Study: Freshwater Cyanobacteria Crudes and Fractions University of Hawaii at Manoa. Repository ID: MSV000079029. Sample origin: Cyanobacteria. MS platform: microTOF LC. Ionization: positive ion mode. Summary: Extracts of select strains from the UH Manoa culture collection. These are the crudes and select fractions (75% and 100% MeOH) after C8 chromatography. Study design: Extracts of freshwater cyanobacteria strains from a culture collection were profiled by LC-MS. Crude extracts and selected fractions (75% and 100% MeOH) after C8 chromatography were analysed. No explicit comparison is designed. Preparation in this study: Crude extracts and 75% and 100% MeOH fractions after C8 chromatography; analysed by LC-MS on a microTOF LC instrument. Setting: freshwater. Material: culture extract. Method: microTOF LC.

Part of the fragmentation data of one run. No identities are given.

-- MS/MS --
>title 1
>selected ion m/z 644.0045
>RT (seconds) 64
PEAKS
369.3043	14
394.8111	15
402.7759	21
410.3079	15
410.8246	13
412.8297	18
414.2427	14
424.3984	16
435.7941	18
443.7616	14
447.8803	14
460.8021	14
473.7412	20
480.7580	14
482.8028	13
483.2792	18
486.2407	14
489.2535	16
490.5516	17
490.7351	15
491.2013	17
493.0680	14
505.7466	13
514.7216	18
515.0645	21
516.1212	23
518.7458	16
522.7170	19
526.2501	22
528.3726	15
531.1163	15
534.7365	18
568.7224	20
581.0261	15
586.7872	14
644.0048	100

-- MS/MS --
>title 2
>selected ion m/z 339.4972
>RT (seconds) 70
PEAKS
196.8698	21
202.9458	25
207.8795	23
215.9120	21
216.9376	19
217.8741	21
224.8772	25
226.8316	19
233.8945	19
235.9464	37
236.8662	30
240.9921	41
245.8701	21
247.8532	33
251.1863	22
253.0285	21
256.8454	19
259.8917	48
260.9050	59
269.9091	48
275.1940	26
276.9057	61
277.9079	42
278.9087	46
287.9007	20
294.9181	83
295.9214	45
296.9179	100
297.8718	19
299.8997	20
301.9012	21
312.9212	23
313.9280	20
315.8827	21
317.8799	30
336.9450	20

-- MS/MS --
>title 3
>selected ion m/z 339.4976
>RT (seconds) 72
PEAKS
185.0676	19
208.9102	19
213.8688	22
226.8412	23
234.8946	16
240.9371	26
251.1560	17
251.8333	17
258.8996	45
260.8689	24
260.9482	33
262.9013	20
262.9912	24
266.8927	27
267.8621	30
268.8960	19
276.9092	62
277.9079	27
278.9069	32
279.8774	21
289.9052	21
290.9699	19
291.8892	29
294.9224	100
295.9167	75
296.3664	26
296.9187	40
297.8784	20
300.8830	20
300.9604	22
301.9409	21
302.8767	20
309.8951	18
313.9316	25
316.9077	19
319.9455	21

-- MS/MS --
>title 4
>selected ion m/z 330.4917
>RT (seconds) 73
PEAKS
184.9375	11
205.8715	12
209.8685	32
214.8768	24
215.8779	13
217.8587	12
222.8926	11
227.8816	46
233.8848	16
237.8780	56
238.8774	18
241.9871	12
242.9381	12
243.8635	14
245.8922	66
246.8907	24
247.8867	12
248.9685	12
253.1908	16
254.8741	29
256.8610	12
260.9427	20
261.8988	12
263.9021	100
265.9091	24
267.8644	12
272.8897	15
277.8654	13
281.9229	12
286.9248	17
287.9005	21
290.8981	34
298.8959	13
299.8965	22
308.3820	13
308.9084	16

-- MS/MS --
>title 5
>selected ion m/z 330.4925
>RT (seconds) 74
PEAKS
172.9493	12
197.8830	13
209.8724	31
211.8691	12
215.8912	18
227.8803	54
228.8843	15
229.8854	19
230.2238	14
237.8803	61
238.8808	17
242.9003	13
243.8730	16
245.8839	37
246.8907	32
254.8791	18
255.8748	24
263.9044	100
264.9015	18
265.9017	27
268.9128	14
269.9199	13
272.8824	15
276.9099	13
278.9716	14
280.8701	14
281.9112	20
282.9123	21
283.3542	15
286.9199	26
287.9172	25
288.9002	13
290.8993	30
292.9087	13
293.3561	15
300.8940	32

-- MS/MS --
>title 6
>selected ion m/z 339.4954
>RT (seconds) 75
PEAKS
185.0763	27
198.8968	32
211.8691	26
212.9282	26
215.8872	21
224.9250	34
225.9012	21
233.1055	27
235.8583	21
236.0835	21
244.7518	28
259.8938	42
260.8904	56
261.8994	23
262.8362	22
266.8926	22
270.8858	26
276.9078	65
277.8994	42
278.9116	100
279.8515	27
281.8967	21
282.9598	21
283.3327	22
286.3452	25
290.9003	25
291.8921	25
294.9164	73
295.9184	31
296.9126	39
302.2224	27
305.3780	22
312.9236	48
313.9071	28
319.9247	28
322.8622	27

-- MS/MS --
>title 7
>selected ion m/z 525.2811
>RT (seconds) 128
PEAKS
196.9156	3
211.9711	3
214.9609	4
264.8345	3
301.9011	4
305.3779	4
324.8737	6
331.9204	3
333.3272	3
347.8676	3
349.7964	4
355.7862	4
364.8098	4
366.7971	4
375.7722	6
376.3200	4
376.8607	5
380.3995	3
389.8354	3
391.8235	3
393.2756	4
394.8681	3
395.8334	3
396.8487	3
399.7749	3
400.4762	4
405.4926	4
408.8293	4
410.8362	7
411.2380	3
418.3266	3
429.8488	4
438.7967	11
497.8496	4
510.8629	3
525.2826	100

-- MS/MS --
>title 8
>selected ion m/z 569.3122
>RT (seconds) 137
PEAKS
272.8934	14
332.8618	16
335.8459	25
343.3170	12
378.2640	19
378.8640	13
379.2690	21
379.9024	14
400.3231	12
407.7679	17
410.8239	12
411.2768	16
420.1017	18
428.8521	14
431.7446	17
433.3488	17
438.7399	16
440.4240	12
446.8689	15
448.9736	14
456.2700	13
457.7932	13
459.7899	15
465.5351	13
466.7463	13
474.4489	18
475.7967	13
476.2835	18
491.5261	14
492.3744	15
496.4709	17
498.7841	27
509.7252	13
512.7521	15
566.7172	14
569.3057	100

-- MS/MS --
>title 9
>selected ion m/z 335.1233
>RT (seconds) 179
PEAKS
165.8965	9
205.9171	10
208.8916	12
216.9468	8
221.8853	8
225.8819	9
229.9245	8
237.8596	17
239.8695	8
243.8648	8
245.8499	8
248.9381	14
250.8676	16
253.8707	9
254.8851	15
255.8580	8
257.2029	9
258.8989	87
259.8930	22
263.8809	10
265.8936	10
266.8716	8
276.9034	59
277.8978	9
278.8989	20
285.0627	9
286.9008	15
289.1891	10
290.9009	14
294.9182	100
299.9240	16
310.9058	9
312.9302	12
317.9307	12
330.7831	11
333.1991	10

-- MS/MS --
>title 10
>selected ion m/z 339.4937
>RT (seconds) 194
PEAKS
198.9694	27
212.0731	24
223.0739	23
231.8612	25
236.8774	21
239.2084	24
242.9399	21
243.9094	35
245.8699	22
247.8694	26
253.8503	21
254.8772	38
256.8759	26
256.9632	22
258.9041	41
259.8995	57
260.8915	29
261.8704	29
266.8508	26
270.9171	29
272.8827	23
274.3379	24
274.8872	35
276.9004	100
277.9004	34
278.9091	40
282.9182	21
288.8964	29
294.9180	67
295.9010	26
297.9095	26
300.9081	23
319.9174	21
320.9403	23
335.9306	25
337.1844	31

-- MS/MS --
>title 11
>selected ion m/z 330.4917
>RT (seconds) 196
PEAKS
184.9374	30
194.9125	19
196.9156	18
203.9459	24
206.8879	19
209.8694	20
214.9140	21
224.9344	22
227.8844	38
231.9291	24
234.2065	31
236.8711	60
237.8744	35
240.9270	21
241.8848	35
242.9151	22
245.8758	26
246.8605	35
254.8772	52
255.8791	30
258.8688	23
263.8979	86
264.9529	31
266.2263	24
269.9107	41
271.8622	23
274.8872	21
276.8647	30
281.8776	18
290.8935	100
294.9193	27
298.9067	19
299.9215	21
301.9009	21
307.9006	26
327.2102	21

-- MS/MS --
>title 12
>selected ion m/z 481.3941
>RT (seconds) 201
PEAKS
211.0717	14
274.8510	18
284.8367	17
289.0048	13
303.8202	19
314.8534	22
325.8049	13
327.3140	14
337.1437	22
339.2069	13
342.2660	25
343.2932	14
346.3117	21
346.8695	13
349.8678	13
354.8938	13
355.0019	13
355.8191	17
356.3724	20
357.9024	22
361.8569	17
362.8276	16
367.8477	13
374.8003	16
381.8056	24
382.1171	19
384.7635	14
385.8396	15
387.8206	20
395.7825	18
420.2583	14
426.1728	21
428.4762	15
455.1947	19
460.6649	16
481.3919	100
